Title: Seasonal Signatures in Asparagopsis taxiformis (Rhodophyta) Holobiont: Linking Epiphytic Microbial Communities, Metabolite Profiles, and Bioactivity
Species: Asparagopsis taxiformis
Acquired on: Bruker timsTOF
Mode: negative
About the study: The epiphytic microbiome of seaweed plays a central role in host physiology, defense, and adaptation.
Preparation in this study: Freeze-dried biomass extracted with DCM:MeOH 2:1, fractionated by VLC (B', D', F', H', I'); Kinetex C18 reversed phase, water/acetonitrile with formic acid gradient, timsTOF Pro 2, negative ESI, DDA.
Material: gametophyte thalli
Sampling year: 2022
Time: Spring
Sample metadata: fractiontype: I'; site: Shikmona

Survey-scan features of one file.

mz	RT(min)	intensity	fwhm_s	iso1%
455.2717	11.10	1.6e3	48	-
703.1532	11.10	1.3e3	17	-
339.2003	11.10	1.3e3	16	-
801.5750	11.10	1.2e3	35	-
461.3490	11.10	1.2e3	20	-
735.5270	11.13	2.8e3	70	62
691.5192	11.13	2.6e3	40	62
760.6201	11.13	2.1e3	72	60
449.3293	11.13	2.0e3	11	-
681.4879	11.13	1.6e3	7	-
688.8950	11.13	1.5e3	16	-
702.9089	11.13	1.4e3	16	-
702.4562	11.13	1.4e3	14	-
703.1051	11.13	1.3e3	8	-
132.9234	11.13	1.2e3	15	-
689.0589	11.13	1.2e3	20	-
294.1794	11.13	1.1e3	10	-
807.5384	11.16	2.5e3	12	-
847.5564	11.16	2.3e3	14	-
669.2997	11.16	2.3e3	24	-
786.6114	11.16	2.2e3	9	69
659.4295	11.16	2.1e3	7	-
671.2967	11.16	1.6e3	34	-
798.5522	11.16	1.4e3	16	-
747.5421	11.16	1.3e3	21	-
339.2367	11.16	1.3e3	19	-
689.2522	11.16	1.3e3	20	-
688.1226	11.16	1.2e3	16	-
861.5724	11.19	2.5e3	15	56
127.0015	11.19	2.5e3	69	-
325.1845	11.19	1.9e3	51	-
809.5389	11.19	1.7e3	10	-
723.5162	11.21	1.6e3	6	-
688.2497	11.21	1.3e3	13	-
292.8925	11.21	1.2e3	10	-
851.5076	11.23	1.9e3	24	-
232.9250	11.23	1.6e3	17	-
379.3582	11.25	1.8e3	7	-
797.5424	11.25	1.6e3	15	-
688.8822	11.25	1.3e3	9	-
556.3014	11.28	2.3e3	7	-
405.0371	11.30	2.2e3	10	-
391.0210	11.30	2.2e3	7	-
787.5467	11.32	1.5e3	6	-
298.2399	11.36	1.7e3	5	-
697.5065	11.39	2.0e3	12	-
720.2967	11.46	2.0e3	8	-
812.5594	11.48	1.3e3	6	-
376.8565	11.53	2.0e3	10	-
197.9020	11.53	1.3e3	11	-
378.8521	11.57	2.3e3	21	-
237.9160	11.57	2.2e3	23	-
234.9211	11.59	2.0e3	22	-
239.9118	11.59	1.7e3	16	-
319.8845	11.61	1.5e3	7	-
380.8474	11.61	1.4e3	13	-
156.9435	11.64	2.1e3	17	-
174.9539	11.64	1.7e3	15	-
322.8773	11.66	2.3e3	8	-
438.8172	11.66	2.2e3	16	-
411.2567	11.66	1.9e3	20	-
279.8712	11.68	2.8e3	19	-
382.8426	11.68	2.8e3	11	-
300.8749	11.68	2.8e3	18	-
123.9692	11.68	2.2e3	8	-
284.2602	11.68	2.2e3	20	-
124.9666	11.68	1.6e3	5	-
440.8145	11.68	1.6e3	8	-
120.9226	11.68	1.4e3	9	-
327.2907	11.68	1.4e3	15	-
384.8382	11.71	2.7e3	9	-
242.9035	11.71	2.4e3	10	-
500.7795	11.71	1.9e3	9	-
358.8443	11.71	1.8e3	20	-
338.7615	11.71	1.5e3	11	-
502.7760	11.71	1.3e3	5	-
437.8199	11.71	1.1e3	10	-
280.8674	11.73	2.7e3	14	-
160.9344	11.73	2.2e3	15	-
199.8510	11.73	1.8e3	18	-
316.7803	11.73	1.4e3	13	-
214.8593	11.73	1.3e3	8	-
199.8975	11.75	2.1e3	37	-
340.8327	11.75	2.0e3	9	-
138.8902	11.75	1.7e3	14	-
294.8311	11.77	2.3e3	8	-
180.8421	11.77	2.0e3	8	-
176.8845	11.77	1.9e3	17	-
257.8463	11.79	1.5e3	9	-
178.8444	11.81	1.7e3	7	-
236.8609	11.82	1.6e3	4	-
197.9017	11.82	1.1e3	8	-
134.9731	11.86	1.5e3	23	-
248.8957	11.88	1.3e3	8	-
119.9472	11.90	1.4e3	9	-
302.8342	11.91	1.4e3	12	-
410.8220	11.91	1.4e3	9	-
180.9268	11.93	2.0e3	28	-
408.7981	11.93	1.5e3	15	-
342.8267	11.95	1.6e3	14	-
300.8109	11.95	1.6e3	39	-
118.9518	11.97	2.0e3	34	-
288.8880	11.97	1.6e3	11	-
116.9727	11.97	1.6e3	27	-
458.8277	11.99	2.0e3	32	-
234.8725	12.01	2.8e3	20	-
340.7993	12.01	1.9e3	15	-
475.1793	12.01	1.6e3	7	-
242.8732	12.03	2.3e3	16	-
239.8713	12.04	2.3e3	22	-
236.8708	12.06	2.3e3	14	-
161.8947	12.06	1.3e3	7	-
159.8938	12.08	2.0e3	20	-
160.8929	12.08	1.9e3	20	-
339.0036	12.08	1.6e3	16	-
260.8508	12.08	1.4e3	8	-
158.8930	12.08	1.3e3	11	-
498.8187	12.08	1.2e3	12	-
156.8949	12.10	1.8e3	20	-
376.9069	12.14	2.4e3	52	-
164.8960	12.14	1.4e3	8	-
132.9235	12.14	1.3e3	18	-
562.7687	12.16	1.9e3	36	-
668.7341	12.16	1.4e3	9	-
403.8234	12.18	1.9e3	22	-
384.8771	12.18	1.7e3	15	-
522.8062	12.20	1.8e3	30	-
579.8118	12.20	1.5e3	10	-
100.9263	12.20	1.2e3	6	-
602.7615	12.20	1.2e3	18	-
824.7256	12.21	2.4e3	22	-
540.8204	12.21	1.9e3	29	-
423.8189	12.21	1.8e3	22	-
310.9355	12.23	2.5e3	42	-
416.8994	12.23	2.5e3	35	-
718.7620	12.23	1.9e3	21	-
166.9574	12.23	1.7e3	35	-
177.8959	12.23	1.5e3	18	-
375.8549	12.25	2.5e3	27	-
270.9429	12.25	2.0e3	53	-
580.8134	12.25	1.6e3	12	-
417.8616	12.25	1.4e3	19	-
482.8719	12.25	1.3e3	19	-
456.8348	12.26	2.4e3	37	-
244.9060	12.26	2.2e3	52	-
428.8376	12.26	1.7e3	17	-
395.8518	12.26	1.7e3	21	-
474.8487	12.26	1.4e3	19	-
246.9429	12.28	2.3e3	40	-
368.8492	12.28	2.1e3	36	-
496.7965	12.32	2.7e3	37	-
368.8842	12.33	1.2e3	9	-
564.7915	12.35	1.4e3	11	-
434.8540	12.38	2.1e3	54	-
184.9681	12.38	1.4e3	25	-
436.8434	12.40	1.6e3	33	-
220.9144	12.42	1.4e3	45	-
310.8782	12.44	2.2e3	51	-
476.8371	12.45	1.4e3	13	-
273.8835	12.47	1.6e3	53	-
264.9086	12.52	2.2e3	84	-
204.9708	12.54	1.4e3	30	-
370.8729	12.57	2.4e3	48	-
224.9162	12.61	1.9e3	74	-
158.9433	12.81	1.3e3	13	-
310.8778	12.85	1.5e3	19	-
201.0256	13.00	1.6e3	30	-
718.3139	13.11	1.3e3	12	-
370.8735	13.35	1.2e3	27	-
204.9710	13.43	1.5e3	26	-
306.8980	13.45	1.4e3	15	-
255.2331	13.47	1.7e3	53	-
199.1706	13.50	1.2e3	13	-
420.1881	13.52	1.7e3	4	-
262.9083	13.52	1.3e3	15	-
434.8454	13.55	2.6e3	42	-
500.8160	13.55	2.0e3	17	-
156.9432	13.55	1.9e3	41	-
456.8342	13.55	1.3e3	10	-
310.9355	13.57	1.7e3	17	-
506.8323	13.61	2.0e3	30	-
244.9062	13.61	2.0e3	48	-
246.9426	13.61	1.2e3	10	-
270.9425	13.63	1.9e3	15	-
306.8977	13.63	1.5e3	7	-
204.9134	13.65	2.8e3	41	-
310.8780	13.65	1.9e3	43	-
416.8422	13.67	1.9e3	35	-
341.0453	13.71	1.9e3	7	-
512.9806	13.71	1.5e3	7	-
407.0168	13.73	2.5e3	10	-
343.0630	13.73	1.6e3	5	-
350.8394	13.81	2.8e3	35	-
390.8321	13.81	2.5e3	34	-
456.8041	13.81	2.1e3	32	-
310.9351	13.81	1.1e3	6	-
288.8875	13.83	2.1e3	51	-
161.1005	13.85	2.2e3	11	-
261.0262	13.85	1.6e3	11	-
718.3156	13.85	1.2e3	6	-
